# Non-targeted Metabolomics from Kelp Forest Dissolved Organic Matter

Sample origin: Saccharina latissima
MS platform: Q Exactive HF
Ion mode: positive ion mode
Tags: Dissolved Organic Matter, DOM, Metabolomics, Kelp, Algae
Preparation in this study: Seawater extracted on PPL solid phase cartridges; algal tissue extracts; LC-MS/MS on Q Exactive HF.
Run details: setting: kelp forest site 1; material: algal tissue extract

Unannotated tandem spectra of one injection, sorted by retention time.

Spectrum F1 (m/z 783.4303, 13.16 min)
<pre>
783.432, 100
184.073, 93
555.220, 87
329.027, 24
270.986, 14
86.097, 13
146.982, 10
273.180, 10
185.077, 9
125.000, 9
198.965, 5
303.329, 5
426.827, 5
262.741, 4
</pre>

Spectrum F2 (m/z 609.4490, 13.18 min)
<pre>
609.449, 100
216.759, 12
303.322, 10
57.893, 5
101.085, 5
125.134, 4
302.338, 4
108.037, 4
</pre>

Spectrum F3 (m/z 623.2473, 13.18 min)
<pre>
623.246, 100
270.985, 15
345.022, 12
288.995, 9
198.965, 7
567.379, 5
238.185, 5
226.032, 4
</pre>

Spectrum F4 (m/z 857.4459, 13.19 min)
<pre>
857.445, 100
555.222, 76
329.028, 40
629.237, 28
270.987, 27
347.194, 14
303.339, 11
198.964, 8
583.248, 7
273.178, 6
288.994, 5
214.235, 5
303.303, 5
407.749, 4
</pre>

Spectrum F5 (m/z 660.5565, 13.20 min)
<pre>
142.938, 100
74.097, 95
540.476, 15
57.071, 13
588.513, 4
378.770, 4
276.803, 4
</pre>

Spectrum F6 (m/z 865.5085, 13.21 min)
<pre>
865.508, 100
583.252, 47
609.267, 35
329.027, 26
270.985, 17
327.227, 6
288.996, 5
301.212, 4
217.899, 4
198.965, 3
286.982, 2
228.975, 2
74.097, 2
</pre>

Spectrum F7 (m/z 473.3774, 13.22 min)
<pre>
74.097, 100
303.334, 20
223.903, 8
</pre>

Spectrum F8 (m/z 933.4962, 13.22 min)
<pre>
865.507, 100
583.252, 40
609.267, 28
329.027, 20
270.987, 12
74.097, 7
303.336, 6
</pre>

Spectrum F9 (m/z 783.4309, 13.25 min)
<pre>
184.073, 100
555.223, 73
783.432, 66
329.028, 27
86.097, 17
146.982, 11
185.076, 10
270.987, 9
555.136, 6
364.664, 6
171.791, 5
74.097, 5
79.944, 4
</pre>

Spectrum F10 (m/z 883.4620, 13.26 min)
<pre>
883.461, 100
581.234, 58
329.026, 35
629.235, 27
270.986, 23
303.325, 8
347.197, 7
64.943, 6
421.071, 6
313.736, 6
288.996, 5
635.229, 5
</pre>

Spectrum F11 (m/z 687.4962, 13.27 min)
<pre>
687.496, 100
303.334, 17
383.256, 15
74.097, 11
327.230, 11
79.054, 7
340.329, 6
517.757, 6
120.112, 6
654.547, 6
661.176, 6
129.072, 6
595.174, 5
52.029, 5
</pre>

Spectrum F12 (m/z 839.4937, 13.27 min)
<pre>
839.491, 100
583.251, 87
226.951, 25
329.028, 24
270.985, 17
158.964, 15
74.097, 13
301.211, 12
90.977, 11
613.480, 11
198.964, 8
339.287, 7
474.799, 6
273.132, 6
</pre>

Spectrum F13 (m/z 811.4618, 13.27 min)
<pre>
811.461, 100
583.252, 50
555.223, 38
329.028, 26
270.987, 15
303.319, 9
583.348, 5
273.182, 4
74.097, 4
288.999, 4
184.073, 4
407.080, 3
182.970, 3
301.210, 3
</pre>

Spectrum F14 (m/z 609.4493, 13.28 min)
<pre>
609.448, 100
353.208, 23
303.332, 16
552.909, 7
70.066, 7
105.040, 7
80.001, 5
</pre>

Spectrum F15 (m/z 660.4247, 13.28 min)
<pre>
142.939, 100
74.097, 77
660.422, 19
540.480, 13
57.071, 10
</pre>

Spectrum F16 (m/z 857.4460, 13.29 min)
<pre>
857.445, 100
555.221, 51
329.027, 26
629.235, 21
270.985, 17
303.320, 10
347.195, 7
809.121, 7
388.798, 7
249.241, 6
149.036, 5
</pre>

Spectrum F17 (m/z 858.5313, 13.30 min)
<pre>
751.533, 100
523.324, 24
469.277, 12
303.336, 4
</pre>

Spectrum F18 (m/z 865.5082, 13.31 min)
<pre>
865.507, 100
583.252, 50
609.269, 28
329.027, 24
270.985, 19
327.226, 5
288.997, 4
221.168, 4
301.213, 4
286.982, 3
198.964, 3
221.189, 2
228.975, 2
</pre>

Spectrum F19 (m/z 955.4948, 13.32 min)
<pre>
751.533, 100
523.324, 26
90.977, 18
469.276, 17
299.072, 14
509.269, 12
259.078, 9
303.328, 8
158.964, 7
563.316, 6
773.509, 6
281.060, 5
751.687, 5
273.180, 4
</pre>

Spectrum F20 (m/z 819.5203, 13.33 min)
<pre>
751.533, 100
523.324, 26
469.277, 14
85.029, 5
91.039, 5
97.029, 4
</pre>

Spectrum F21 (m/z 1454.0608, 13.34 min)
<pre>
751.533, 100
725.518, 89
523.324, 18
497.308, 17
469.278, 17
</pre>

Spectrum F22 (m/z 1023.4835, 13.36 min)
<pre>
751.533, 100
523.324, 30
299.071, 17
469.276, 17
773.503, 15
259.080, 14
509.266, 10
281.062, 5
85.029, 5
978.267, 5
97.029, 5
147.925, 4
</pre>

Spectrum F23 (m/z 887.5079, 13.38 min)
<pre>
751.532, 100
523.323, 19
469.277, 11
74.097, 10
887.497, 6
</pre>

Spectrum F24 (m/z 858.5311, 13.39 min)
<pre>
751.533, 100
523.327, 26
469.276, 10
303.312, 7
303.351, 6
91.039, 6
495.289, 5
61.029, 5
556.222, 5
555.223, 5
95.086, 4
85.029, 4
73.029, 4
</pre>

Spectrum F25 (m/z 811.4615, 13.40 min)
<pre>
811.462, 100
583.254, 57
555.222, 44
329.027, 27
270.985, 21
303.326, 8
288.998, 5
547.561, 5
273.180, 5
210.964, 4
79.997, 4
</pre>

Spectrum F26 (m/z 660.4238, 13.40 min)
<pre>
142.939, 100
660.425, 14
540.474, 13
74.097, 5
</pre>

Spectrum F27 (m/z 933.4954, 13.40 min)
<pre>
865.509, 100
583.253, 38
609.266, 24
329.028, 20
270.985, 14
327.226, 5
</pre>

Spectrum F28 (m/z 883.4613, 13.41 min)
<pre>
883.461, 100
581.237, 59
629.234, 26
329.028, 26
270.986, 19
218.185, 16
347.197, 11
288.996, 6
299.194, 5
379.775, 4
303.338, 4
198.964, 4
266.737, 3
138.126, 3
</pre>

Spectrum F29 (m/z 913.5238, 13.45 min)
<pre>
777.549, 100
521.309, 24
497.306, 13
303.322, 11
81.070, 6
97.029, 4
243.084, 4
74.097, 4
</pre>

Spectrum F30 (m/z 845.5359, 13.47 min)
<pre>
777.549, 100
521.309, 29
497.309, 16
91.040, 5
85.029, 5
61.029, 4
97.029, 4
73.029, 4
</pre>

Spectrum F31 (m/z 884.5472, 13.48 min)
<pre>
777.549, 100
521.308, 27
497.308, 13
85.029, 6
303.327, 5
91.040, 5
81.070, 4
</pre>

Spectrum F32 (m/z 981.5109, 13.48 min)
<pre>
777.549, 100
521.307, 30
90.977, 19
497.310, 16
299.072, 14
259.079, 13
537.300, 13
216.938, 11
158.964, 8
799.526, 7
561.301, 7
281.061, 6
325.211, 5
303.319, 4
</pre>

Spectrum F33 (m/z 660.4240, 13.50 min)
<pre>
142.939, 100
660.422, 15
540.471, 11
74.097, 8
</pre>

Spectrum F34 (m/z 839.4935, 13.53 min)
<pre>
839.491, 100
583.252, 81
74.097, 35
329.027, 28
270.986, 25
226.952, 21
90.977, 16
613.481, 13
301.211, 10
158.964, 7
583.155, 6
150.063, 4
252.982, 4
85.075, 4
</pre>

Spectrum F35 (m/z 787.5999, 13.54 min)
<pre>
787.599, 100
184.074, 21
303.335, 15
195.002, 7
617.056, 6
670.194, 5
85.905, 5
235.861, 5
198.975, 5
</pre>

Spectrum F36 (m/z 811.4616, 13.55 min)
<pre>
811.461, 100
583.252, 55
555.220, 31
329.027, 22
270.986, 19
217.771, 13
303.324, 9
217.745, 8
74.097, 7
288.996, 6
184.074, 6
273.180, 6
301.212, 6
267.832, 5
</pre>

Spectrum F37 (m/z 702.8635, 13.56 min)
<pre>
226.951, 100
90.977, 78
158.964, 57
362.924, 7
303.333, 6
</pre>

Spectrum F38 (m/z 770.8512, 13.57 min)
<pre>
226.952, 100
90.977, 63
158.964, 55
362.926, 9
184.074, 8
74.097, 6
</pre>

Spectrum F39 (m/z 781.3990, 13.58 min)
<pre>
781.399, 100
713.391, 21
129.988, 21
184.074, 19
661.450, 18
146.982, 13
86.097, 9
265.962, 8
90.977, 6
321.983, 4
69.956, 4
458.226, 4
419.712, 4
632.098, 4
</pre>

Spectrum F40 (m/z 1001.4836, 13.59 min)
<pre>
865.507, 100
583.252, 43
609.268, 28
329.027, 19
270.987, 12
148.926, 10
345.023, 9
865.322, 6
327.227, 5
198.966, 4
</pre>

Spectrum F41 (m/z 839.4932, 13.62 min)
<pre>
839.491, 100
583.251, 99
74.097, 43
329.027, 31
226.951, 25
270.986, 19
158.964, 13
613.476, 11
90.977, 11
301.212, 10
362.925, 4
198.964, 4
629.975, 4
</pre>

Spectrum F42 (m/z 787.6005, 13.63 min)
<pre>
787.601, 100
184.072, 12
303.332, 5
198.975, 3
379.686, 3
544.788, 3
178.214, 3
327.376, 2
221.905, 2
</pre>

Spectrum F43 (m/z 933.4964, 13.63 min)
<pre>
865.507, 100
583.252, 36
609.269, 27
329.028, 17
270.986, 13
218.181, 7
327.226, 4
</pre>

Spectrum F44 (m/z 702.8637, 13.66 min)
<pre>
226.952, 100
90.977, 67
158.964, 57
303.318, 6
294.938, 4
</pre>

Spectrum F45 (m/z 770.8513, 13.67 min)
<pre>
226.952, 100
158.964, 59
90.977, 51
362.928, 12
303.334, 9
184.073, 5
74.097, 4
</pre>

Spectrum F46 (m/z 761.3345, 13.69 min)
<pre>
693.346, 100
184.073, 32
573.396, 16
303.317, 11
86.097, 5
693.483, 5
636.433, 5
535.434, 4
303.353, 4
625.261, 4
</pre>

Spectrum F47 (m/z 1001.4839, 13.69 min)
<pre>
865.508, 100
583.251, 40
609.269, 23
329.028, 20
270.986, 14
303.315, 8
345.023, 8
148.926, 7
865.320, 5
797.431, 5
</pre>

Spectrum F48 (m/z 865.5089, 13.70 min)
<pre>
865.508, 100
583.252, 60
609.268, 41
329.028, 35
270.986, 20
327.227, 6
288.996, 5
301.211, 5
198.965, 5
797.450, 4
228.975, 3
286.981, 2
</pre>

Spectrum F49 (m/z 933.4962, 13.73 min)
<pre>
865.508, 100
583.252, 43
609.268, 26
329.029, 19
270.985, 12
327.226, 6
797.436, 5
</pre>

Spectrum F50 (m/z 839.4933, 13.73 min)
<pre>
839.492, 100
583.252, 84
74.097, 39
329.028, 26
226.951, 21
270.985, 19
158.964, 15
90.977, 10
613.479, 8
303.340, 7
288.997, 6
301.210, 6
303.306, 4
584.087, 3
</pre>

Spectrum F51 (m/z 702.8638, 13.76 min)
<pre>
226.951, 100
90.977, 69
158.964, 56
362.927, 4
303.315, 4
</pre>

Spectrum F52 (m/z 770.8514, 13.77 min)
<pre>
226.952, 100
90.977, 57
158.964, 52
362.927, 8
303.339, 6
</pre>

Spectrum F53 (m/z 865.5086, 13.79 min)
<pre>
865.508, 100
583.252, 51
609.267, 34
329.027, 28
270.986, 19
327.227, 6
797.444, 5
288.997, 5
198.964, 5
301.212, 4
286.981, 3
303.339, 2
</pre>

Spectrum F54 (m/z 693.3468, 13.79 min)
<pre>
693.347, 100
573.397, 21
625.258, 10
77.037, 5
303.347, 4
142.939, 4
303.311, 3
531.865, 2
507.258, 2
77.041, 2
</pre>

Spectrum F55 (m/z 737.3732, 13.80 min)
<pre>
737.374, 100
617.422, 24
74.097, 12
81.928, 5
224.904, 4
224.881, 4
603.536, 3
253.224, 3
100.064, 3
64.996, 3
129.988, 3
</pre>

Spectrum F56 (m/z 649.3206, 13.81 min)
<pre>
649.324, 100
529.373, 19
303.313, 6
303.343, 5
501.065, 4
501.807, 4
245.936, 4
346.385, 4
</pre>

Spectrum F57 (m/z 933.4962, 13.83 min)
<pre>
865.508, 100
583.253, 39
609.267, 21
329.028, 16
270.985, 13
303.327, 5
</pre>

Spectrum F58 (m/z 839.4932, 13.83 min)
<pre>
839.490, 100
583.253, 81
329.027, 30
226.951, 21
74.097, 16
270.987, 15
158.964, 11
90.977, 11
303.332, 9
301.212, 8
288.996, 6
67.055, 3
613.468, 3
</pre>

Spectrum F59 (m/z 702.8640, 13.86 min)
<pre>
226.952, 100
90.977, 74
158.964, 61
226.926, 6
362.925, 5
</pre>

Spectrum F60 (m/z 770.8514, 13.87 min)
<pre>
226.952, 100
90.977, 62
158.964, 55
303.326, 10
362.928, 6
294.939, 5
184.073, 5
</pre>
